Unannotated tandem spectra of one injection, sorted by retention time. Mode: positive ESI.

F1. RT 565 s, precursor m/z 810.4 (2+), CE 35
(308.2,3)
(439.2,2)
(456.2,2)
(538.3,2)
(555.4,2)
(609.3,1)
(626.4,1)
(666.1,13)
(667.0,1)
(671.2,2)
(680.1,52)
(681.0,5)
(682.3,1)
(714.4,1)
(722.6,13)
(723.4,2)
(727.7,5)
(728.5,1)
(736.6,100)
(737.4,6)
(780.3,2)
(788.1,20)
(789.0,2)
(793.3,9)
(794.1,2)
(801.7,4)
(994.4,3)
(995.5,3)
(1065.5,8)
(1066.5,4)
(1164.5,16)
(1165.5,9)
(1166.6,2)
(1221.6,7)
(1222.6,5)
(1359.7,1)

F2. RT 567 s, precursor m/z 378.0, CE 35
(310.0,100)

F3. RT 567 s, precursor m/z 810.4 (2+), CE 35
(308.3,2)
(421.4,2)
(439.3,2)
(456.3,2)
(538.3,2)
(555.3,1)
(626.4,1)
(666.1,13)
(666.9,1)
(671.2,1)
(680.1,57)
(680.9,3)
(682.6,1)
(722.7,16)
(727.8,6)
(728.5,2)
(736.6,100)
(737.5,7)
(780.5,1)
(787.8,9)
(788.5,10)
(793.2,7)
(794.0,3)
(801.4,2)
(802.1,2)
(994.4,4)
(995.5,2)
(1065.5,7)
(1066.5,4)
(1164.5,18)
(1165.5,10)
(1166.5,2)
(1221.6,7)
(1222.6,4)
(1358.6,1)
(1359.6,1)

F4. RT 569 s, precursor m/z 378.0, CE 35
(309.9,100)

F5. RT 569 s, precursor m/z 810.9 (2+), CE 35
(308.3,4)
(439.2,2)
(456.3,2)
(538.2,4)
(626.3,2)
(665.9,16)
(666.5,10)
(671.2,2)
(671.9,2)
(679.9,55)
(680.5,39)
(681.6,2)
(722.4,13)
(723.0,13)
(727.4,6)
(728.1,8)
(736.4,100)
(737.0,72)
(779.7,2)
(788.2,29)
(789.0,3)
(793.3,14)
(794.1,4)
(795.3,2)
(801.7,7)
(994.4,6)
(995.4,2)
(1065.5,14)
(1066.5,6)
(1137.6,2)
(1164.5,26)
(1165.6,16)
(1166.7,3)
(1221.5,12)
(1222.6,6)
(1358.6,2)

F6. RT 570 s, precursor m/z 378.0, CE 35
(309.9,100)

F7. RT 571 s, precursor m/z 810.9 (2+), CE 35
(308.2,2)
(421.2,1)
(439.3,1)
(456.2,2)
(538.4,2)
(555.3,1)
(665.9,9)
(666.5,6)
(671.3,1)
(679.8,30)
(680.5,26)
(722.4,8)
(723.0,7)
(727.8,5)
(728.4,1)
(736.6,100)
(737.4,6)
(780.4,1)
(787.9,12)
(788.6,8)
(792.8,3)
(793.5,7)
(801.7,4)
(994.5,4)
(995.5,2)
(1065.5,7)
(1066.5,4)
(1136.5,1)
(1164.5,17)
(1165.5,9)
(1166.5,2)
(1221.6,7)
(1222.6,4)
(1358.6,1)

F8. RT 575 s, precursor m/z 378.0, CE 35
(310.0,100)

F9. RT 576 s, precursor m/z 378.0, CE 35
(310.0,100)

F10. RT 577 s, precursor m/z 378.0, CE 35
(310.0,100)

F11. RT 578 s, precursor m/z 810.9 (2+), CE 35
(308.3,4)
(421.2,2)
(439.3,3)
(456.3,2)
(538.3,3)
(555.4,2)
(626.4,2)
(665.8,13)
(666.6,10)
(671.3,3)
(680.0,80)
(681.0,5)
(722.6,24)
(727.7,8)
(728.6,3)
(736.4,100)
(737.0,68)
(780.2,3)
(788.1,30)
(788.9,2)
(793.2,13)
(794.0,5)
(801.6,5)
(994.4,6)
(995.4,3)
(1065.5,11)
(1066.5,5)
(1136.6,2)
(1164.5,27)
(1165.6,16)
(1166.5,3)
(1221.6,11)
(1222.6,6)
(1223.7,1)
(1358.6,2)
(1359.7,2)

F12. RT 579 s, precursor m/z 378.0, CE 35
(310.0,100)

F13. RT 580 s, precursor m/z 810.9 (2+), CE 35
(308.3,3)
(421.3,2)
(439.2,2)
(456.3,3)
(538.2,3)
(609.3,2)
(611.6,2)
(666.1,25)
(666.9,2)
(671.1,3)
(679.9,56)
(680.5,35)
(722.4,12)
(723.1,14)
(727.7,8)
(728.4,3)
(736.4,100)
(737.0,80)
(780.2,2)
(788.1,33)
(789.0,3)
(793.2,15)
(794.1,6)
(801.4,3)
(802.0,4)
(994.4,7)
(995.6,3)
(1065.5,14)
(1066.4,6)
(1136.6,2)
(1164.5,28)
(1165.6,16)
(1166.6,2)
(1221.5,12)
(1222.5,8)
(1223.7,2)

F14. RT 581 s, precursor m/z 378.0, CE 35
(309.9,100)

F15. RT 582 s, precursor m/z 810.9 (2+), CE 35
(308.2,2)
(439.4,1)
(456.3,2)
(538.3,2)
(555.4,1)
(626.4,1)
(657.6,1)
(666.0,12)
(667.0,2)
(671.2,2)
(680.0,53)
(680.9,4)
(681.5,1)
(682.5,1)
(722.6,16)
(727.7,5)
(728.4,1)
(736.6,100)
(737.5,8)
(780.4,2)
(788.1,18)
(789.0,2)
(793.2,10)
(794.0,4)
(801.6,3)
(994.5,4)
(995.6,2)
(1065.4,7)
(1066.5,4)
(1136.6,1)
(1164.5,17)
(1165.5,10)
(1166.6,1)
(1221.6,8)
(1222.6,5)
(1358.6,1)

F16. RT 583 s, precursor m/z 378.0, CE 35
(310.0,100)

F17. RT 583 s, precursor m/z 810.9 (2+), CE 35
(308.2,2)
(421.3,2)
(439.2,2)
(456.2,2)
(538.3,2)
(555.4,1)
(626.4,2)
(666.1,14)
(666.9,2)
(671.6,2)
(680.1,48)
(681.0,5)
(682.3,1)
(722.6,13)
(723.4,2)
(727.8,6)
(728.5,2)
(736.6,100)
(737.5,7)
(780.4,1)
(788.1,15)
(789.1,2)
(792.8,2)
(793.5,9)
(794.4,2)
(801.9,3)
(994.5,4)
(995.6,2)
(1065.5,9)
(1066.5,4)
(1136.6,1)
(1164.5,15)
(1165.6,10)
(1166.6,2)
(1221.6,7)
(1222.6,4)

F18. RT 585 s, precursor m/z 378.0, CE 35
(258.3,2)
(310.0,100)

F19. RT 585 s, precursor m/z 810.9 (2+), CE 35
(308.2,2)
(421.4,1)
(439.4,1)
(456.2,2)
(538.2,2)
(555.3,2)
(609.3,1)
(666.1,14)
(667.1,1)
(671.2,1)
(680.1,51)
(680.9,6)
(682.5,1)
(722.6,13)
(723.5,1)
(727.7,5)
(728.5,2)
(736.6,100)
(737.4,7)
(780.5,1)
(788.1,21)
(789.0,2)
(792.8,3)
(793.6,9)
(801.6,4)
(994.5,4)
(995.5,2)
(1065.5,8)
(1066.5,4)
(1136.5,1)
(1164.5,17)
(1165.6,8)
(1166.7,2)
(1221.6,8)
(1222.6,4)
(1358.6,1)

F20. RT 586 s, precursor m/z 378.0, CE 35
(258.3,1)
(310.0,100)

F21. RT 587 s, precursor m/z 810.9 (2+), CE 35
(308.3,3)
(421.2,1)
(439.2,2)
(456.3,2)
(538.3,1)
(555.2,1)
(609.3,1)
(657.2,1)
(666.1,14)
(667.1,1)
(671.2,2)
(680.1,52)
(681.0,5)
(682.4,2)
(722.6,14)
(727.4,1)
(728.1,3)
(736.6,100)
(780.4,1)
(788.1,17)
(789.1,1)
(793.2,8)
(794.1,2)
(801.8,3)
(994.4,4)
(995.6,2)
(1065.5,8)
(1066.5,4)
(1136.6,1)
(1164.6,18)
(1165.6,9)
(1166.5,1)
(1221.6,7)
(1222.6,5)
(1358.6,1)

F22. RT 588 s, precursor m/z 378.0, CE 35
(310.0,100)

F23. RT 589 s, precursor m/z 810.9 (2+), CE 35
(308.3,2)
(421.3,1)
(439.2,2)
(456.2,2)
(538.2,2)
(626.4,1)
(657.5,1)
(666.1,17)
(667.0,1)
(671.2,2)
(679.8,29)
(680.5,25)
(722.7,14)
(728.0,6)
(736.6,100)
(737.5,9)
(780.3,1)
(788.1,19)
(789.0,2)
(793.2,9)
(794.1,4)
(801.7,3)
(994.4,4)
(995.6,2)
(1065.5,8)
(1066.5,3)
(1136.6,1)
(1164.5,17)
(1165.5,10)
(1166.6,2)
(1221.5,8)
(1222.5,4)
(1223.6,1)

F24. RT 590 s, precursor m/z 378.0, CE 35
(309.9,100)

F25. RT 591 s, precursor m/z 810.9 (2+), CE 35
(308.2,5)
(421.2,2)
(439.1,2)
(456.2,4)
(478.2,1)
(538.2,4)
(626.3,2)
(666.1,25)
(671.1,3)
(680.0,83)
(681.0,5)
(722.6,19)
(723.5,2)
(727.7,9)
(728.6,4)
(736.4,100)
(737.0,68)
(764.1,2)
(780.5,2)
(788.1,28)
(789.1,4)
(792.9,6)
(793.6,10)
(794.5,2)
(801.7,5)
(994.5,5)
(995.5,3)
(1065.5,12)
(1066.6,5)
(1136.5,2)
(1164.5,28)
(1165.6,17)
(1166.5,2)
(1221.5,11)
(1222.6,8)
(1358.6,2)

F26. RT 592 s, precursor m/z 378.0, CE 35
(310.0,100)

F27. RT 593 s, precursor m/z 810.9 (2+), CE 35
(308.1,3)
(439.2,1)
(456.2,2)
(538.3,2)
(555.3,1)
(626.4,1)
(665.9,9)
(666.5,6)
(671.1,2)
(680.1,50)
(681.0,4)
(713.8,1)
(722.7,15)
(727.7,5)
(728.4,1)
(736.6,100)
(737.5,7)
(764.1,1)
(780.2,1)
(787.9,10)
(788.5,10)
(792.9,3)
(793.5,5)
(794.1,3)
(801.6,4)
(994.4,4)
(995.6,2)
(1065.5,8)
(1066.5,4)
(1136.5,1)
(1164.5,17)
(1165.5,9)
(1166.6,2)
(1221.5,7)
(1222.5,4)
(1358.6,1)

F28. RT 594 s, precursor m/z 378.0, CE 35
(310.0,100)

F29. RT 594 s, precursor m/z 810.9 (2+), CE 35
(308.2,3)
(421.3,1)
(439.3,2)
(456.2,2)
(538.3,2)
(666.1,15)
(666.9,2)
(671.3,2)
(680.0,49)
(680.9,5)
(714.1,1)
(722.7,13)
(727.7,5)
(728.5,2)
(736.6,100)
(737.4,8)
(763.9,1)
(780.3,1)
(787.9,12)
(788.6,8)
(792.9,4)
(793.7,8)
(801.8,2)
(994.5,4)
(995.6,1)
(1065.5,6)
(1066.5,3)
(1136.4,1)
(1164.5,18)
(1165.6,9)
(1166.7,2)
(1221.6,7)
(1222.6,4)
(1223.5,1)
(1358.6,1)

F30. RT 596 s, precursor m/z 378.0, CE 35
(310.0,100)

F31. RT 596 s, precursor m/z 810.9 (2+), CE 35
(308.2,4)
(421.2,3)
(439.3,2)
(456.3,3)
(538.3,3)
(555.3,2)
(666.1,19)
(667.1,2)
(671.1,3)
(680.1,77)
(681.1,6)
(722.6,20)
(723.5,2)
(727.8,8)
(728.4,2)
(736.4,100)
(737.0,67)
(764.3,2)
(780.2,2)
(788.1,24)
(789.0,3)
(793.2,16)
(794.1,5)
(801.7,6)
(994.5,6)
(995.5,3)
(1065.5,11)
(1066.5,6)
(1136.6,2)
(1164.5,28)
(1165.6,14)
(1166.6,3)
(1221.5,9)
(1222.6,7)
(1358.6,2)
(1359.6,2)

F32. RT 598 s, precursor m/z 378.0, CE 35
(309.9,100)

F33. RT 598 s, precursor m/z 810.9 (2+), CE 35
(308.3,2)
(421.3,1)
(439.2,2)
(456.1,2)
(538.4,2)
(555.3,1)
(609.3,1)
(666.1,16)
(667.1,1)
(671.2,2)
(680.0,52)
(680.9,6)
(714.0,1)
(722.6,15)
(723.5,2)
(727.7,5)
(728.5,2)
(736.6,100)
(737.4,11)
(780.5,2)
(788.0,13)
(788.7,6)
(793.2,8)
(794.0,3)
(801.6,3)
(994.4,4)
(995.5,2)
(1065.5,7)
(1066.5,4)
(1136.6,1)
(1164.5,18)
(1165.6,9)
(1166.6,2)
(1221.6,7)
(1222.6,4)
(1223.6,1)

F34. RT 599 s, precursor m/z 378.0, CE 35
(310.0,100)

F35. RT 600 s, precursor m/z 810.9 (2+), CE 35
(308.2,4)
(421.2,1)
(439.3,2)
(456.2,3)
(538.3,3)
(555.3,3)
(609.3,2)
(626.4,2)
(666.1,23)
(667.0,3)
(671.2,2)
(680.1,80)
(681.0,7)
(722.4,13)
(723.0,10)
(727.7,8)
(728.6,2)
(736.4,100)
(737.0,77)
(780.2,2)
(788.1,31)
(788.9,3)
(793.2,12)
(794.1,7)
(795.4,1)
(801.7,6)
(994.4,7)
(995.5,2)
(1065.5,14)
(1066.5,7)
(1136.5,2)
(1164.6,30)
(1165.6,15)
(1166.6,3)
(1221.6,11)
(1222.6,9)

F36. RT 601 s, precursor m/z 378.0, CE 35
(310.0,100)

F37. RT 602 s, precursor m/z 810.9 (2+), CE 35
(308.3,3)
(421.2,1)
(439.2,2)
(456.2,2)
(538.4,1)
(555.3,1)
(626.3,1)
(666.1,15)
(667.0,1)
(671.5,2)
(680.1,52)
(681.0,4)
(714.2,1)
(722.7,15)
(723.6,1)
(727.8,5)
(728.5,1)
(736.6,100)
(737.4,9)
(780.5,1)
(788.1,19)
(789.0,3)
(792.8,3)
(793.6,9)
(801.5,2)
(994.4,4)
(995.5,1)
(1065.5,8)
(1066.5,3)
(1164.5,18)
(1165.5,10)
(1166.6,2)
(1221.6,8)
(1222.6,5)
(1358.5,1)

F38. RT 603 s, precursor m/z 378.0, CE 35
(310.0,100)

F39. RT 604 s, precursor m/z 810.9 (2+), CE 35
(308.2,2)
(421.2,1)
(439.3,2)
(456.2,2)
(538.2,1)
(555.2,1)
(609.3,1)
(666.1,14)
(667.0,2)
(671.3,1)
(679.8,31)
(680.5,26)
(722.7,14)
(723.4,1)
(727.4,1)
(728.1,5)
(736.6,100)
(737.5,7)
(780.4,2)
(788.1,19)
(789.0,2)
(793.1,8)
(794.0,4)
(801.6,3)
(994.5,5)
(995.5,2)
(1065.5,7)
(1066.5,4)
(1164.5,18)
(1165.6,10)
(1166.6,2)
(1221.6,8)
(1222.6,5)
(1358.6,1)
(1359.8,1)

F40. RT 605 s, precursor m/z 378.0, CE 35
(310.0,100)

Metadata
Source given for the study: Eucalyptus camaldulensis
MS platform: LTQ-FT (Thermo Fisher Scientific)
Sample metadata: isolate: KDRI2022_SE32_EC0001; organism: Eucalyptus camaldulensis; tissue: leaf
Dataset: Eucalyptus camaldulensis leaf metabolite analysis
Accession: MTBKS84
